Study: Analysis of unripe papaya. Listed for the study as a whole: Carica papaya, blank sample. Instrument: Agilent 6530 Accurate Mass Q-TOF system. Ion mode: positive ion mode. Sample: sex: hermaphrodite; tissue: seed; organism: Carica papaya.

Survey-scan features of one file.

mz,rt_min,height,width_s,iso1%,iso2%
440.356,34.87,1.3e3,17,-,-
453.319,34.88,1.7e3,7,-,-
449.338,34.88,1.4e3,5,-,-
228.193,34.89,2.7e3,7,-,-
244.188,34.89,1.5e3,3,-,-
304.293,34.89,1.5e3,15,-,-
193.141,34.89,1.3e3,6,-,-
350.323,34.90,1.4e3,2,-,-
122.094,34.91,1.3e3,32,-,-
205.083,34.92,1.9e3,14,-,-
244.188,34.92,1.2e3,7,-,-
438.373,34.94,3.3e3,13,33,-
230.244,34.94,1.4e3,11,-,-
333.300,34.94,1.3e3,3,-,-
207.159,34.94,1.2e3,11,-,-
398.229,34.95,3.1e3,14,-,-
493.347,34.96,1.2e3,5,-,-
427.307,34.97,1.3e3,13,-,-
228.194,34.98,2.6e3,24,-,-
351.325,34.98,1.4e3,7,-,-
205.139,34.98,1.2e3,15,-,-
449.331,34.98,1.2e3,9,-,-
117.090,34.98,1.4e3,4,-,-
115.080,34.98,1.3e3,9,-,-
205.086,34.98,1.2e3,10,-,-
403.230,34.99,2.0e3,45,-,-
284.327,34.99,1.3e3,8,-,-
151.096,34.99,1.6e3,14,-,-
457.270,35.00,1.4e3,15,-,-
103.954,35.01,1.2e3,25,-,-
427.367,35.02,1.4e3,3,-,-
395.350,35.02,1.3e3,5,-,-
399.235,35.03,1.3e3,10,-,-
405.295,35.05,1.3e3,17,-,-
304.296,35.05,1.2e3,3,-,-
289.269,35.05,2.4e3,10,-,-
127.146,35.07,1.2e3,15,-,-
388.390,35.08,1.4e3,9,-,-
457.276,35.08,1.3e3,2,-,-
107.069,35.09,2.7e3,14,-,-
